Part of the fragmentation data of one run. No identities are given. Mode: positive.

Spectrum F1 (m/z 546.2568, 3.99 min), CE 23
LARGE (10-100%)	546.256, 184.073
SMALL (0-10%)	485.202, 413.314, 305.083, 252.046, 228.969, 208.182, 185.077, 167.980, 64.074, 59.953

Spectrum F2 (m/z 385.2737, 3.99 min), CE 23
LARGE (10-100%)	385.273
SMALL (0-10%)	346.209, 191.858, 143.957, 139.867, 131.086, 79.054

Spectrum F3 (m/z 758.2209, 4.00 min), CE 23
LARGE (10-100%)	503.107, 429.089, 415.036, 359.029, 355.070, 341.019, 299.061, 295.103, 281.051, 239.094
SMALL (0-10%)	228.970, 221.085, 167.055, 149.045

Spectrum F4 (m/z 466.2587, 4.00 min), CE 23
LARGE (10-100%)	378.354, 325.216, 245.078, 202.089, 120.945, 117.082, 99.911, 64.027

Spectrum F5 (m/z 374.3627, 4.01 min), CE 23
LARGE (10-100%)	374.364, 228.964
SMALL (0-10%)	167.856, 131.859, 121.065, 114.917, 97.025, 66.085, 55.060

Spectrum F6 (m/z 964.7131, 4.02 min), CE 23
LARGE (10-100%)	485.268, 329.206, 329.181, 323.031, 228.965, 202.089, 201.970, 175.133, 117.091, 114.108, 100.854

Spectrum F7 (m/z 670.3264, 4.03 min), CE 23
LARGE (10-100%)	637.065, 509.164, 419.476, 329.099, 304.884, 228.964, 95.016

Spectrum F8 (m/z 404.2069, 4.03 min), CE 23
LARGE (10-100%)	361.690, 345.724, 296.301, 228.959, 158.943, 59.035

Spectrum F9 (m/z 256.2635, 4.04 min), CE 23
LARGE (10-100%)	256.263

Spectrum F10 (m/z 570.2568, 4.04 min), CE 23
LARGE (10-100%)	570.256, 184.073
SMALL (0-10%)	509.206, 261.755, 223.744, 202.089, 175.793, 126.052, 94.127, 93.008

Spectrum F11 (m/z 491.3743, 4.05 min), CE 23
LARGE (10-100%)	430.516, 381.722, 315.278, 238.013, 228.969, 111.071

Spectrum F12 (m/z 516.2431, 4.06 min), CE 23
LARGE (10-100%)	516.242, 228.965, 202.089
SMALL (0-10%)	497.816, 457.232, 296.128, 228.978, 82.033, 59.068

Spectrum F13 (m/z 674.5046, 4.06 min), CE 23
LARGE (10-100%)	484.707, 377.763, 370.180, 325.097, 284.355, 226.746, 151.158, 89.060

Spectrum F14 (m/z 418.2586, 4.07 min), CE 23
LARGE (10-100%)	382.408, 314.100, 228.969, 202.089, 175.055, 126.859, 79.922

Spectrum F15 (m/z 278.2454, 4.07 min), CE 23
LARGE (10-100%)	278.246, 270.004, 228.959

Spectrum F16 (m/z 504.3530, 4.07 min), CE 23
LARGE (10-100%)	475.513, 472.776, 407.430, 390.683, 357.190, 299.063, 228.965, 202.066, 111.040, 95.894, 76.053

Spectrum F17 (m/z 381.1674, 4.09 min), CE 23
LARGE (10-100%)	381.167
SMALL (0-10%)	309.715, 299.800, 228.971, 228.958, 204.868, 195.856, 172.967, 119.136, 92.042, 62.979, 59.912, 55.994

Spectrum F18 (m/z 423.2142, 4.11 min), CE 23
LARGE (10-100%)	423.214
SMALL (0-10%)	349.773, 228.964, 190.177, 61.008

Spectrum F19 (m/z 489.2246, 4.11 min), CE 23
LARGE (10-100%)	489.225
SMALL (0-10%)	356.939, 281.177, 263.205, 228.965, 216.753, 147.164, 91.922, 88.978, 63.072

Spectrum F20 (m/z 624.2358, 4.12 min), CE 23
LARGE (10-100%)	287.205, 228.969, 112.127, 108.889

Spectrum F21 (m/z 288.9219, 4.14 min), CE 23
LARGE (10-100%)	275.797, 259.974, 256.264, 228.968, 205.233

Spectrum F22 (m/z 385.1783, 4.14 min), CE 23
LARGE (10-100%)	385.179, 119.086, 81.070
SMALL (0-10%)	228.959, 176.199, 135.081, 118.967, 100.992, 91.054, 67.054

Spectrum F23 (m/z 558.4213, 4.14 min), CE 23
LARGE (10-100%)	540.185, 525.060, 517.746, 301.204, 289.271, 228.969, 80.895, 79.055

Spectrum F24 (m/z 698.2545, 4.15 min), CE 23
LARGE (10-100%)	255.237, 202.078, 153.874, 80.948

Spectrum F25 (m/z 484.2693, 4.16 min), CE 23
LARGE (10-100%)	484.275, 473.920, 467.355, 417.793, 228.968, 202.078, 177.028, 99.090, 88.062

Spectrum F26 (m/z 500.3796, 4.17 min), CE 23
LARGE (10-100%)	482.385, 414.445, 202.078, 190.147, 159.823, 134.159, 102.992, 95.929, 58.028

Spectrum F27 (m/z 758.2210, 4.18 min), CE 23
LARGE (10-100%)	503.108, 429.089, 415.037, 359.029, 355.070, 341.019, 299.062, 281.051, 239.096, 228.961, 221.085, 202.078
SMALL (0-10%)	225.043, 80.948

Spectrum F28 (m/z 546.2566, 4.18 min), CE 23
LARGE (10-100%)	546.256, 184.073
SMALL (0-10%)	485.204, 228.969, 202.078, 186.078, 185.990, 185.077, 177.113, 172.899, 167.980, 159.019, 92.113, 84.001

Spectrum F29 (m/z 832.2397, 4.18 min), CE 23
LARGE (10-100%)	503.107, 429.086, 415.038, 359.031, 355.070, 299.062, 281.051, 228.969, 221.085, 202.078
SMALL (0-10%)	315.322

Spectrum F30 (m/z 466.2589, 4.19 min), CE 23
LARGE (10-100%)	320.080, 307.652, 306.956, 228.967, 81.676, 76.371, 70.117

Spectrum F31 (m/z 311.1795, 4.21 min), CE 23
LARGE (10-100%)	268.192, 197.184, 125.168, 106.915, 71.990, 56.915, 52.078

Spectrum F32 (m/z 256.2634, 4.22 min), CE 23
LARGE (10-100%)	256.263

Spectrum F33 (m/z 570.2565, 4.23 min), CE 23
LARGE (10-100%)	570.256, 184.073
SMALL (0-10%)	509.201, 502.864, 371.227, 286.828, 248.201, 228.971, 209.074, 185.077, 167.980, 144.112, 133.086, 95.930

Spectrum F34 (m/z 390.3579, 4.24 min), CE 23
LARGE (10-100%)	390.358
SMALL (0-10%)	372.728, 228.966, 202.066, 103.039, 78.891, 75.067, 71.907

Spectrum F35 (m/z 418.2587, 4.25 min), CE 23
LARGE (10-100%)	257.326, 228.964, 135.425, 108.472, 107.421, 86.919, 59.770, 50.711

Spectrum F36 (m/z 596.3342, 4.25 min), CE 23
LARGE (10-100%)	596.331, 184.073

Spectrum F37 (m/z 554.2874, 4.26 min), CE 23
LARGE (10-100%)	511.233, 413.268, 404.048, 312.941, 228.965, 114.948

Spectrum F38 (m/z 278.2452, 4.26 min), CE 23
LARGE (10-100%)	278.246, 228.972, 228.959, 202.089, 202.066, 162.840, 113.030, 105.875

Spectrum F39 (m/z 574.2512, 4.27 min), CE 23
LARGE (10-100%)	574.251, 184.073
SMALL (0-10%)	528.247, 506.264, 463.222, 394.729, 328.940, 297.907, 228.967, 219.946, 186.077, 185.077, 140.182, 133.001

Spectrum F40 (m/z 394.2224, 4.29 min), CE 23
LARGE (10-100%)	228.964, 204.188, 190.102, 154.192, 117.937, 88.895, 78.105, 65.966

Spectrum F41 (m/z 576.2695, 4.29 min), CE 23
LARGE (10-100%)	576.265, 551.232, 533.227, 487.222, 435.250, 219.066, 164.009, 120.966
SMALL (0-10%)	261.059, 199.941, 97.134

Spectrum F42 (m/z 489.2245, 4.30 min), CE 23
LARGE (10-100%)	489.225
SMALL (0-10%)	464.661, 416.839, 400.986, 334.145, 228.966, 211.946, 202.066, 178.840, 142.142, 132.075, 66.980, 58.037

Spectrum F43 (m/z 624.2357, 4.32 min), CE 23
LARGE (10-100%)	508.464, 464.139, 184.074, 117.026, 103.090, 97.935, 91.973, 84.064

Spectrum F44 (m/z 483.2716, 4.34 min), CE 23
LARGE (10-100%)	280.089, 228.971, 228.960, 221.953, 215.091, 213.165, 202.066, 143.025

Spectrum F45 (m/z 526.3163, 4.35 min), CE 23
LARGE (10-100%)	483.244, 385.274, 327.202, 133.086
SMALL (0-10%)	445.492, 414.684, 388.827, 353.019, 158.826, 123.983, 99.890, 76.895, 66.899

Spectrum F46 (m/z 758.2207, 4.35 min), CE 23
LARGE (10-100%)	758.219, 503.106, 429.089, 415.037, 359.028, 355.070, 341.017, 299.061, 295.104, 281.050, 239.094, 225.043, 221.085
SMALL (0-10%)	149.045

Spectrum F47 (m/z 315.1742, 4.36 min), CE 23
LARGE (10-100%)	248.071, 228.970, 202.089, 202.066

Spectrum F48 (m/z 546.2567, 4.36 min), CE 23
LARGE (10-100%)	546.256, 184.073
SMALL (0-10%)	503.211, 485.202, 228.968, 186.077, 185.077, 167.980

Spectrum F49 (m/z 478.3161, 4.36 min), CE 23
LARGE (10-100%)	317.348, 241.880, 228.964, 202.089, 147.807, 141.967, 77.044

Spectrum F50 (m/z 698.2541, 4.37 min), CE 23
LARGE (10-100%)	495.582, 374.697, 297.871, 279.029, 253.319, 147.102

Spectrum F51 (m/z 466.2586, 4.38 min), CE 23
LARGE (10-100%)	455.847, 431.866, 380.058, 228.963, 150.072, 119.115, 93.016, 88.979, 54.022

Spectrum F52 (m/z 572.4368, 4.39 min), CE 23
LARGE (10-100%)	184.073

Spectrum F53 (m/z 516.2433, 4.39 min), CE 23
LARGE (10-100%)	516.244
SMALL (0-10%)	483.477, 389.315, 181.150, 113.092

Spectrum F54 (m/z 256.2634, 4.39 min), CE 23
LARGE (10-100%)	256.263

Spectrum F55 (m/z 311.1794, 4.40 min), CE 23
LARGE (10-100%)	228.972, 228.960, 166.900, 150.998, 94.931

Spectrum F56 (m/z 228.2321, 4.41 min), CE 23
LARGE (10-100%)	228.232
SMALL (0-10%)	88.076

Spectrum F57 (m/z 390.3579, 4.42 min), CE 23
LARGE (10-100%)	390.358, 202.078
SMALL (0-10%)	343.357, 228.969, 168.034, 119.870, 103.039

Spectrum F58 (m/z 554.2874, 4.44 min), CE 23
LARGE (10-100%)	511.236, 413.269, 235.869, 228.971, 228.960, 207.970, 203.082, 202.078
SMALL (0-10%)	508.095, 240.764, 197.010, 181.794, 73.056

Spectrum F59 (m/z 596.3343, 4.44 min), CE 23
LARGE (10-100%)	596.333, 202.078, 184.073
SMALL (0-10%)	228.965

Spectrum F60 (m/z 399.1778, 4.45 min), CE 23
LARGE (10-100%)	399.177
SMALL (0-10%)	370.938, 299.161, 296.295, 282.320, 228.963, 134.117, 116.107

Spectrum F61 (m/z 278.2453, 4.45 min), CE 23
LARGE (10-100%)	278.245, 226.847, 202.066

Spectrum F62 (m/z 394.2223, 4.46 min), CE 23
LARGE (10-100%)	346.409, 233.822, 176.195, 134.019, 96.057, 87.965

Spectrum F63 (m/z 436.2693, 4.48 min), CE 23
LARGE (10-100%)	427.428, 242.063, 228.963, 215.227, 200.063, 165.203

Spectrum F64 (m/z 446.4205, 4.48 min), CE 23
LARGE (10-100%)	446.420
SMALL (0-10%)	429.145, 391.241, 338.361, 228.965, 166.043, 108.117

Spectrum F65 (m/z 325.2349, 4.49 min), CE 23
LARGE (10-100%)	325.235
SMALL (0-10%)	228.970, 228.958, 186.945, 113.153, 86.975, 52.079

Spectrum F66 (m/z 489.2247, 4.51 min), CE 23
LARGE (10-100%)	489.225
SMALL (0-10%)	349.405, 336.846, 228.967, 116.853, 103.065, 73.980

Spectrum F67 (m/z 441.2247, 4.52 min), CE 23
LARGE (10-100%)	441.224
SMALL (0-10%)	413.435, 376.914, 246.721, 246.177, 228.965, 109.881, 66.970

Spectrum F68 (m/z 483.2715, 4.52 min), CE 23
LARGE (10-100%)	483.272
SMALL (0-10%)	250.806, 228.971, 228.958, 221.749, 123.915, 120.967

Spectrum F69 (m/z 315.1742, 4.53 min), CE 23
LARGE (10-100%)	311.930, 310.711, 230.058, 228.973, 228.959, 178.978

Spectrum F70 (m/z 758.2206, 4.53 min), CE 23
LARGE (10-100%)	503.107, 429.089, 415.037, 359.028, 355.070, 341.018, 299.062, 281.051, 239.095, 225.044, 221.085, 202.089, 149.045
SMALL (0-10%)	228.970

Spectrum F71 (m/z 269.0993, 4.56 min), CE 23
LARGE (10-100%)	269.099

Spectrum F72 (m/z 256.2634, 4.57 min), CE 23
LARGE (10-100%)	256.263

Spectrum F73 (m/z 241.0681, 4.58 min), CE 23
LARGE (10-100%)	241.068, 228.963, 195.876

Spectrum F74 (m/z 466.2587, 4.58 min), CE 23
LARGE (10-100%)	358.149, 288.750, 228.965, 99.871

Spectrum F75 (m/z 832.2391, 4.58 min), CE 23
LARGE (10-100%)	355.070, 299.063, 281.052, 239.095, 221.085, 202.089
SMALL (0-10%)	118.135

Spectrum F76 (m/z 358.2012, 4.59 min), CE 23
LARGE (10-100%)	358.367
SMALL (0-10%)	358.067

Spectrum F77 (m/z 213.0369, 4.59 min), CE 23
LARGE (10-100%)	202.089, 170.178, 81.899, 71.878

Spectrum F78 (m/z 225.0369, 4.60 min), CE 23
LARGE (10-100%)	132.001

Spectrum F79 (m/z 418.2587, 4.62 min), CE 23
LARGE (10-100%)	262.039, 228.961, 159.537, 132.750, 128.762, 88.346, 54.736, 54.524, 53.169

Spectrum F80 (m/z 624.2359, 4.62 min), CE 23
LARGE (10-100%)	444.256, 202.089, 184.073
SMALL (0-10%)	500.084, 316.835, 301.817, 300.684, 283.019, 228.970, 228.959, 185.077, 168.978, 135.139

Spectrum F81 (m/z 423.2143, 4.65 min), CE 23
LARGE (10-100%)	423.214
SMALL (0-10%)	421.215, 236.771, 99.039, 67.008

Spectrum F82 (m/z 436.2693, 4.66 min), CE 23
LARGE (10-100%)	397.975, 302.334, 256.845, 228.960, 147.105

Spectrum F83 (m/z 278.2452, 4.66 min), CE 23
LARGE (10-100%)	278.245, 274.747, 228.971, 228.958, 202.066, 137.159, 69.940

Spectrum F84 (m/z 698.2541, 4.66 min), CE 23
LARGE (10-100%)	580.503, 202.089, 184.073
SMALL (0-10%)	573.635, 493.358, 291.029, 274.144, 257.824, 251.906, 228.964, 120.973, 108.079, 80.948

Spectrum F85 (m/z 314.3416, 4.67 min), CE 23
LARGE (10-100%)	314.342
SMALL (0-10%)	228.964

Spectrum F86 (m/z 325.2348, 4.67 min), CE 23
LARGE (10-100%)	325.234
SMALL (0-10%)	245.153, 228.961, 106.140, 82.013

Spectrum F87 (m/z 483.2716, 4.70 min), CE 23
LARGE (10-100%)	467.359, 466.125, 405.986, 370.800, 172.844, 127.831, 104.121, 89.060, 54.939

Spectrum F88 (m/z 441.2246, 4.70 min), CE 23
LARGE (10-100%)	441.224
SMALL (0-10%)	228.970, 120.125, 64.004, 51.917

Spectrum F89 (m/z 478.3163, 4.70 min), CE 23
LARGE (10-100%)	394.282, 263.803, 187.031, 51.916

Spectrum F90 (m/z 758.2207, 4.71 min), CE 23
LARGE (10-100%)	503.107, 429.089, 415.036, 359.027, 355.070, 299.062, 281.051, 239.095, 221.085, 167.056, 149.045
SMALL (0-10%)	758.225, 295.103, 228.972

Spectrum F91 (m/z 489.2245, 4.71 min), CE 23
LARGE (10-100%)	489.225
SMALL (0-10%)	400.985, 376.261, 174.095, 159.912, 109.950, 81.057

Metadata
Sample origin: Homo sapiens
Mass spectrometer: Thermo Orbitrap Exploris 240
Study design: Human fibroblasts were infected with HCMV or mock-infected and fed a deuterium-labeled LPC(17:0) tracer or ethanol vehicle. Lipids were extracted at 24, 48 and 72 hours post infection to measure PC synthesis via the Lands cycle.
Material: cultured fibroblast cells
Strain: HFF-hTERT fibroblasts
Treatment: HCMV infection (TB40/E-GFP)
Time: 24 hours post infection
Title: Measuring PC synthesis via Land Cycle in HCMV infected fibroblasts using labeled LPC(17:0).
